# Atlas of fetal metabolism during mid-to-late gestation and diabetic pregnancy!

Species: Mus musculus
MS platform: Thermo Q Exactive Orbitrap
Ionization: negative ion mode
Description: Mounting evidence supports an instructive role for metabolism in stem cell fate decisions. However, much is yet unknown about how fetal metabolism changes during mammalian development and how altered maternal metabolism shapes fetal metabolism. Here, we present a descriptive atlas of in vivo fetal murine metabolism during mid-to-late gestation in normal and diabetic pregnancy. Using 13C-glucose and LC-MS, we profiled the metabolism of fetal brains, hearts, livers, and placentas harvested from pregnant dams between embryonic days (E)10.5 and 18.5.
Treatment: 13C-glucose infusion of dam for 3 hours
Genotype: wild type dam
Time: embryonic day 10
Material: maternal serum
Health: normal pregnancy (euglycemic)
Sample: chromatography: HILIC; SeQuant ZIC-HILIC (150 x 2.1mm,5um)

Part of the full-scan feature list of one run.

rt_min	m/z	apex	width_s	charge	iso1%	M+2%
3.89	326.1228	2.1e4	39	-	-	-
3.89	148.0057	1.8e4	23	-	-	-
3.89	137.9849	1.6e4	39	-	-	-
3.89	186.0097	1.3e4	16	-	-	-
3.94	112.0499	4.5e5	32	1	4	-
3.94	103.0495	3.6e5	45	-	-	-
3.94	103.0411	2.2e5	26	-	-	-
3.94	100.0024	2.1e5	29	-	-	-
3.94	103.0345	2.0e5	16	-	-	-
3.94	298.1046	1.9e5	39	1	10	-
3.94	103.0525	1.5e5	13	-	-	-
3.94	183.0280	1.0e5	86	-	-	-
3.94	182.9691	7.5e4	61	-	-	-
3.94	339.9813	7.0e4	29	-	-	-
3.94	184.9663	6.1e4	13	-	-	-
3.94	298.9120	5.7e4	111	-	-	-
3.94	184.9319	4.3e4	126	-	-	-
3.94	182.9734	3.6e4	93	-	-	-
3.94	185.0262	3.4e4	149	-	-	-
3.94	190.0704	3.4e4	55	-	-	-
3.94	164.0561	3.2e4	29	-	-	-
3.94	179.0099	3.0e4	38	-	-	-
3.94	190.0164	3.0e4	35	-	-	-
3.94	197.9563	2.8e4	102	-	-	-
3.94	177.0751	2.7e4	102	-	-	-
3.94	210.0427	1.9e4	19	-	-	-
3.94	187.9983	1.9e4	16	-	-	-
3.94	120.0108	1.7e4	19	-	-	-
3.94	277.9300	1.5e4	45	-	-	-
4.00	90.0261	5.4e5	10	-	-	-
4.00	103.0662	4.1e5	29	1	5	-
4.00	196.0269	2.8e5	32	-	-	-
4.00	103.0419	2.3e5	35	1	15	91
4.00	103.0429	1.0e5	32	-	-	-
4.00	215.0717	7.0e4	19	-	-	-
4.00	235.0710	6.5e4	23	-	-	-
4.00	355.0141	4.3e4	22	-	-	-
4.00	259.9193	2.1e4	61	-	-	-
4.00	208.0598	2.0e4	16	-	-	-
4.05	338.0353	2.3e5	32	-	-	-
4.05	183.0411	1.8e5	45	-	-	-
4.05	164.0465	6.0e4	16	-	-	-
4.05	351.1308	5.8e4	22	-	-	-
4.05	164.1258	5.0e4	26	-	-	-
4.05	199.0368	5.0e4	38	-	-	-
4.05	164.0157	4.4e4	19	-	-	-
4.05	410.0852	3.9e4	22	-	-	-
4.05	289.1391	3.9e4	48	-	-	-
4.05	260.0582	3.8e4	41	-	-	-
4.05	245.1380	3.3e4	61	-	-	-
4.05	248.0527	3.0e4	26	-	-	-
4.05	470.0062	2.6e4	48	-	-	-
4.05	465.0971	2.5e4	13	-	-	-
4.05	163.0384	2.3e4	29	-	-	-
4.11	103.0501	3.9e5	19	1	5	37
4.11	89.0447	3.3e5	13	-	-	-
4.11	89.0124	2.3e5	22	-	-	-
4.11	88.9996	1.7e5	13	-	-	-
4.11	103.0312	1.1e5	26	-	-	-
4.11	103.0455	1.0e5	29	-	-	-
4.11	147.0433	1.0e5	22	-	-	-
4.11	408.1392	9.0e4	25	1	23	-
4.11	258.9143	5.5e4	16	-	-	-
4.11	148.0596	4.6e4	35	-	-	-
4.11	292.1388	4.5e4	38	-	-	-
4.11	375.1576	4.2e4	32	-	-	-
4.11	311.0273	3.9e4	19	-	-	-
4.11	182.9456	3.4e4	67	-	-	-
4.11	359.1229	3.3e4	38	-	-	-
4.11	353.1130	3.3e4	19	-	-	-
4.11	288.0451	3.2e4	29	-	-	-
4.11	294.0404	3.1e4	13	-	-	-
4.11	269.1018	3.1e4	83	-	-	-
4.11	334.8950	2.7e4	16	-	-	-
4.11	194.9384	2.0e4	77	-	-	-
4.11	165.0674	1.9e4	13	-	-	-
4.11	297.9157	1.6e4	29	-	-	-
4.16	201.0560	5.3e5	25	1	19	9
4.16	327.0219	3.1e5	19	1	16	30
4.16	84.9496	2.4e5	22	-	-	-
4.16	178.0163	2.0e5	38	-	-	-
4.16	256.9180	1.6e5	19	-	-	-
4.16	89.0287	1.3e5	13	-	-	-
4.16	206.0451	1.2e5	190	-	-	-
4.16	329.0375	7.9e4	22	-	-	-
4.16	103.0440	5.9e4	32	-	-	-
4.16	116.9578	5.2e4	272	-	-	-
4.16	133.0488	5.2e4	48	-	-	-
4.16	92.0276	4.2e4	35	-	-	-
4.16	331.0348	4.0e4	19	-	-	-
4.16	184.9861	3.9e4	89	-	-	-
4.16	160.0386	3.4e4	51	-	-	-
4.16	203.0697	3.0e4	25	-	-	-
4.16	357.0064	2.5e4	26	-	-	-
4.16	110.0231	2.5e4	223	-	-	-
4.16	296.0984	2.4e4	29	-	-	-
4.16	118.9025	1.5e4	42	-	-	-
4.21	103.0281	2.4e5	22	-	-	-
4.21	336.0707	1.8e5	41	-	-	-
4.21	89.0183	1.6e5	16	-	-	-
4.21	89.0271	1.4e5	28	-	-	-
4.21	200.0595	1.4e5	25	-	-	-
4.21	182.9378	8.2e4	22	-	-	-
4.21	338.0774	5.1e4	41	-	-	-
4.21	342.0906	4.6e4	45	-	-	-
4.21	164.0941	4.2e4	29	-	-	-
4.21	377.1404	4.1e4	127	-	-	-
4.21	92.0383	3.5e4	35	-	-	-
4.21	184.9887	3.2e4	83	-	-	-
4.21	166.1093	2.7e4	162	-	-	-
4.21	300.1437	2.7e4	13	-	-	-
4.21	328.0434	2.6e4	22	-	-	-
4.21	355.0962	2.4e4	77	-	-	-
4.21	344.1332	2.3e4	25	-	-	-
4.21	180.0650	2.2e4	146	-	-	-
4.21	425.1183	2.0e4	16	-	-	-
4.21	310.0270	1.8e4	16	-	-	-
4.26	92.0101	1.5e5	19	-	-	-
4.26	94.0369	1.1e5	28	-	-	-
4.26	90.0285	7.1e4	28	-	-	-
4.26	115.0190	4.7e4	32	-	-	-
4.26	94.9889	3.2e4	140	-	-	-
4.26	137.0258	2.7e4	232	-	-	-
4.26	340.0837	2.6e4	25	-	-	-
4.26	232.0271	2.4e4	35	-	-	-
4.26	238.0911	1.8e4	16	-	-	-
4.32	89.0197	5.2e5	19	1	12	24
4.32	160.0597	3.0e5	41	1	9	-
4.32	245.0765	2.7e5	32	-	-	-
4.32	189.0471	1.8e5	25	-	-	-
4.32	239.0385	1.4e5	32	-	-	-
4.32	250.0354	1.2e5	161	-	-	-
4.32	243.0608	8.8e4	38	-	-	-
4.32	337.0743	8.0e4	45	-	-	-
4.32	263.0218	8.0e4	25	-	-	-
4.32	287.9883	7.7e4	25	-	-	-
4.32	193.0607	7.3e4	35	-	-	-
4.32	125.0226	6.7e4	32	-	-	-
4.32	339.0806	6.6e4	38	-	-	-
4.32	238.0421	4.6e4	22	-	-	-
4.32	358.0527	3.9e4	19	-	-	-
4.32	184.9337	3.5e4	12	-	-	-
4.32	236.0924	3.2e4	16	-	-	-
4.32	232.0858	3.0e4	13	-	-	-
4.32	366.9613	2.9e4	22	-	-	-
4.32	102.0365	2.8e4	260	-	-	-
4.32	199.0267	2.4e4	19	-	-	-
4.32	216.0861	2.2e4	67	-	-	-
4.32	220.1454	2.1e4	229	-	-	-
4.32	133.0297	2.1e4	16	-	-	-
4.37	89.0152	5.6e5	13	-	-	-
4.37	186.0438	3.1e5	25	1	23	99
4.37	288.9846	2.8e5	29	1	11	6
4.37	221.0107	2.4e5	16	1	25	-
4.37	92.0424	2.4e5	29	-	-	-
4.37	189.0561	2.1e5	22	1	22	45
4.37	89.0343	2.0e5	25	-	-	-
4.37	92.0560	2.0e5	28	-	-	-
4.37	92.0089	1.9e5	13	-	-	-
4.37	270.9741	1.4e5	28	-	-	-
4.37	224.0208	1.3e5	22	-	-	-
4.37	197.0300	1.0e5	29	-	-	-
4.37	164.0336	1.0e5	35	-	-	-
4.37	233.0823	1.0e5	22	-	-	-
4.37	90.0030	9.9e4	16	-	-	-
4.37	182.8957	9.8e4	19	-	-	-
4.37	115.0019	9.3e4	28	-	-	-
4.37	192.0660	6.5e4	25	-	-	-
4.37	188.0595	6.0e4	22	-	-	-
4.37	317.0155	4.8e4	29	-	-	-
4.37	173.9559	4.1e4	54	-	-	-
4.37	411.0874	3.9e4	64	-	-	-
4.37	269.9779	3.9e4	22	-	-	-
4.37	273.9842	3.9e4	25	-	-	-
4.37	236.0842	3.5e4	25	-	-	-
4.37	232.9232	3.4e4	112	-	-	-
4.37	96.0074	3.2e4	266	-	-	-
4.37	184.8928	3.2e4	54	-	-	-
4.37	253.0850	2.6e4	162	-	-	-
4.42	226.0818	2.2e5	32	1	14	-
4.42	235.0808	8.0e4	38	-	-	-
4.42	291.9947	7.4e4	25	-	-	-
4.42	130.0799	5.7e4	10	-	-	-
4.42	225.0865	5.2e4	41	-	-	-
4.42	381.2011	4.4e4	156	-	-	-
4.42	174.0391	3.9e4	45	-	-	-
4.42	208.9331	3.2e4	13	-	-	-
4.42	279.0375	3.0e4	22	-	-	-
4.42	374.1549	3.0e4	16	-	-	-
4.42	174.9530	2.5e4	58	-	-	-
4.42	210.0617	2.4e4	19	-	-	-
4.47	89.0131	5.6e5	16	-	-	-
4.47	172.9562	3.6e5	64	-	-	-
4.47	170.9952	2.3e5	161	-	-	-
4.47	135.0296	1.3e5	25	-	-	-
4.47	358.1491	9.7e4	25	-	-	-
4.47	185.0551	8.4e4	29	-	-	-
4.47	291.0880	7.7e4	19	-	-	-
4.47	78.9938	7.2e4	22	-	-	-
4.47	387.0751	6.7e4	19	-	-	-
4.47	130.0900	6.3e4	22	-	-	-
4.47	343.0614	6.2e4	45	-	-	-
4.47	347.1094	6.1e4	22	-	-	-
4.47	130.0802	6.0e4	29	-	-	-
4.47	375.0207	4.5e4	23	-	-	-
4.47	117.0347	3.7e4	38	-	-	-
4.47	95.0035	3.1e4	143	-	-	-
4.47	162.0213	2.7e4	22	-	-	-
4.47	134.9714	2.5e4	106	-	-	-
4.47	167.0639	2.4e4	16	-	-	-
4.47	341.1735	2.3e4	16	-	-	-
4.47	297.0442	2.2e4	19	-	-	-
4.47	244.1177	2.0e4	83	-	-	-
4.47	260.1279	2.0e4	93	-	-	-
4.53	324.1646	3.0e5	19	1	12	-
4.53	89.0261	2.6e5	38	-	-	-
4.53	243.1224	1.7e5	32	1	13	-
4.53	130.0687	1.5e5	13	-	-	-
4.53	304.0511	1.3e5	22	-	-	-
4.53	219.0759	1.2e5	29	1	19	-
4.53	182.9872	9.9e4	77	-	-	-
4.53	207.0758	9.5e4	23	-	-	-
4.53	159.0282	8.6e4	25	-	-	-
4.53	253.0372	7.1e4	19	-	-	-
4.53	130.1049	6.8e4	16	-	-	-
4.53	110.0342	6.7e4	29	-	-	-
4.53	363.1753	6.4e4	19	-	-	-
4.53	229.0468	6.1e4	16	-	-	-
4.53	118.0493	6.1e4	29	-	-	-
4.53	154.9455	5.0e4	64	-	-	-
4.53	174.0755	4.1e4	29	-	-	-
4.53	268.9448	4.1e4	13	-	-	-
4.53	230.1131	3.4e4	35	-	-	-
4.53	236.0760	3.3e4	19	-	-	-
4.53	213.1117	3.3e4	58	-	-	-
4.53	170.0443	3.0e4	57	-	-	-
4.53	223.0379	3.0e4	13	-	-	-
4.53	252.9592	2.9e4	13	-	-	-
4.53	271.0478	2.9e4	13	-	-	-
4.53	142.0855	2.9e4	38	-	-	-
4.53	181.0160	2.7e4	13	-	-	-
4.53	192.0320	2.5e4	22	-	-	-
4.53	310.1282	2.5e4	83	-	-	-
4.53	431.2012	2.4e4	13	-	-	-
4.53	231.0859	2.3e4	63	-	-	-
4.53	145.0125	2.3e4	19	-	-	-
4.53	239.0911	2.1e4	48	-	-	-
4.58	196.0711	4.5e5	29	1	10	-
4.58	147.0281	3.7e5	26	1	5	-
4.58	161.0438	1.6e5	32	-	-	-
4.58	197.0205	9.0e4	22	-	-	-
4.58	115.0018	7.8e4	13	-	-	-
4.58	301.9989	7.5e4	16	-	-	-
4.58	74.0232	6.3e4	38	-	-	-
4.58	166.0600	5.8e4	25	-	-	-
4.58	169.0160	4.6e4	19	-	-	-
4.58	291.0391	4.0e4	26	-	-	-
4.58	122.0707	3.9e4	25	-	-	-
4.58	159.0758	3.9e4	16	-	-	-
4.58	286.0895	3.9e4	35	-	-	-
4.58	193.0983	3.8e4	16	-	-	-
4.58	226.0740	3.7e4	13	-	-	-
4.58	322.1127	3.7e4	13	-	-	-
4.58	282.0968	3.4e4	19	-	-	-
4.58	221.0652	3.2e4	41	-	-	-
4.58	226.1070	3.1e4	162	-	-	-
4.58	248.0562	3.0e4	19	-	-	-
4.58	199.0902	2.9e4	19	-	-	-
4.58	387.1489	2.6e4	13	-	-	-
4.58	253.0916	2.6e4	19	-	-	-
4.64	119.0333	3.6e5	54	-	-	-
4.64	160.0962	3.3e5	32	1	8	-
4.64	270.1005	1.5e5	29	-	-	-
4.64	130.1249	1.3e5	23	-	-	-
4.64	348.0894	1.3e5	32	-	-	-
4.64	148.0056	1.0e5	29	-	-	-
4.64	130.0806	8.0e4	29	-	-	-
4.64	142.9944	4.6e4	32	-	-	-
4.64	131.0826	4.0e4	38	-	-	-
4.64	131.0437	3.0e4	26	-	-	-
4.64	154.0604	2.8e4	45	-	-	-
4.64	315.0544	2.4e4	22	-	-	-
4.64	160.9477	2.3e4	125	-	-	-
4.69	202.1069	3.1e5	38	-	-	-
4.69	158.1169	2.6e5	32	1	10	-
4.69	264.1076	2.4e5	32	1	11	-
4.69	130.0693	1.3e5	26	-	-	-
4.69	306.0564	1.1e5	29	-	-	-
4.69	144.9737	8.5e4	51	-	-	-
4.69	256.0661	7.4e4	25	-	-	-
4.69	220.1176	5.9e4	29	-	-	-
4.69	308.0717	5.5e4	38	-	-	-
4.69	130.0961	3.6e4	16	-	-	-
4.69	334.0431	3.6e4	22	-	-	-
4.69	130.0754	3.5e4	19	-	-	-
4.69	184.0964	3.0e4	32	-	-	-
4.69	467.2220	2.8e4	19	-	-	-
4.69	551.2037	2.5e4	16	-	-	-
4.69	150.0154	2.5e4	19	-	-	-
4.69	164.9534	2.4e4	133	-	-	-
4.69	99.0047	2.3e4	29	-	-	-
4.69	156.1013	1.7e4	38	-	-	-
4.69	185.1531	1.6e4	35	-	-	-
4.74	217.0814	6.6e4	32	-	-	-
4.74	444.1965	4.6e4	32	-	-	-
4.74	259.0671	3.5e4	13	-	-	-
4.74	130.0917	3.3e4	35	-	-	-
4.74	200.1025	2.4e4	29	-	-	-
4.74	218.0848	2.4e4	25	-	-	-
4.74	70.2413	2.2e4	104	-	-	-
4.74	200.0508	1.9e4	13	-	-	-
4.79	130.1026	1.2e5	32	-	-	-
4.79	300.1185	1.0e5	29	-	-	-
4.79	201.1116	8.5e4	42	-	-	-
4.79	130.0453	8.3e4	35	-	-	-
4.79	130.0708	7.8e4	32	-	-	-
4.79	123.9870	4.4e4	19	-	-	-
4.79	101.9792	3.9e4	19	-	-	-
4.79	213.0112	3.3e4	19	-	-	-
4.79	220.0915	2.5e4	25	-	-	-
4.79	239.9860	2.5e4	16	-	-	-
4.79	165.9963	2.2e4	38	-	-	-
4.79	349.0841	2.2e4	13	-	-	-
4.85	273.0750	1.5e5	29	-	-	-
4.85	236.0510	6.9e4	22	-	-	-
4.85	241.1067	5.5e4	42	-	-	-
4.85	251.0306	4.3e4	19	-	-	-
4.85	179.0655	3.0e4	19	-	-	-
4.85	367.0106	2.5e4	91	-	-	-
4.85	339.9254	2.3e4	19	-	-	-
4.90	178.0705	5.0e5	29	1	6	-
4.90	156.0114	2.2e5	29	-	-	-
4.90	250.0667	1.4e5	22	1	22	17
4.90	112.0216	8.0e4	26	-	-	-
4.90	157.0149	7.4e4	29	-	-	-
4.90	233.0198	7.2e4	19	-	-	-
4.90	342.1212	4.0e4	22	-	-	-
4.90	182.9289	3.7e4	28	-	-	-
4.90	237.9490	2.9e4	25	-	-	-
4.90	130.0652	2.8e4	32	-	-	-
4.90	148.0230	2.6e4	16	-	-	-
4.90	182.0479	2.2e4	22	-	-	-
4.90	424.0180	1.8e4	19	-	-	-
4.90	162.0756	1.7e4	29	-	-	-
4.90	94.9758	1.4e4	32	-	-	-
4.90	138.9859	1.3e4	13	-	-	-
4.90	339.1214	1.3e4	16	-	-	-
4.95	116.0700	4.1e5	29	-	-	-
4.95	182.9551	8.9e4	111	-	-	-
4.95	188.0347	7.0e4	19	-	-	-
4.95	242.0503	3.7e4	29	-	-	-
4.95	148.0902	3.2e4	16	-	-	-
4.95	218.0444	3.1e4	32	-	-	-
4.95	158.0181	3.0e4	26	-	-	-
4.95	190.0810	3.0e4	19	-	-	-
4.95	127.0495	2.8e4	19	-	-	-
4.95	310.0951	2.7e4	25	-	-	-
4.95	232.0246	2.5e4	16	-	-	-
4.95	283.1320	2.5e4	22	-	-	-
4.95	113.0250	2.5e4	19	-	-	-
4.95	244.0304	2.3e4	13	-	-	-
4.95	134.0806	1.8e4	13	-	-	-
5.01	235.9522	4.2e5	29	-	-	-
5.01	322.0073	9.1e4	19	-	-	-
5.01	115.0019	7.2e4	26	-	-	-
5.01	406.1963	7.1e4	16	-	-	-
5.01	236.9518	4.4e4	26	-	-	-
5.01	269.0403	3.5e4	19	-	-	-
5.01	131.0081	3.3e4	22	-	-	-
5.01	100.0387	3.2e4	38	-	-	-
5.01	153.0289	2.9e4	25	-	-	-
5.01	428.1780	2.7e4	16	-	-	-
5.01	272.0175	1.8e4	13	-	-	-
5.01	306.0748	1.7e4	16	-	-	-
5.01	175.0232	1.7e4	22	-	-	-
5.01	185.1167	1.6e4	22	-	-	-
5.01	197.9563	1.5e4	25	-	-	-
5.01	231.1224	1.3e4	22	-	-	-
5.06	225.0631	3.9e5	19	1	11	-
5.06	320.1599	2.0e5	16	1	19	-
5.06	144.0285	1.7e5	22	1	13	-
5.06	288.0588	1.0e5	16	-	-	-
5.06	317.0990	9.1e4	25	-	-	-
5.06	377.0460	8.3e4	13	-	-	-
5.06	183.0298	7.5e4	38	-	-	-
5.06	126.0179	6.9e4	25	-	-	-
5.06	241.0371	4.8e4	19	-	-	-
5.06	203.0658	4.7e4	22	-	-	-
5.06	313.9295	4.7e4	22	-	-	-
5.06	374.1137	4.3e4	13	-	-	-
5.06	392.1242	3.7e4	16	-	-	-
5.06	436.1501	3.5e4	13	-	-	-
5.06	237.0902	3.5e4	123	-	-	-
5.06	266.0618	3.2e4	16	-	-	-
5.06	147.9948	3.0e4	16	-	-	-
5.06	279.0934	2.7e4	13	-	-	-
5.06	112.9975	2.2e4	28	-	-	-
5.06	495.1167	2.2e4	19	-	-	-
5.06	278.1232	2.0e4	28	-	-	-
5.06	267.0724	1.9e4	16	-	-	-
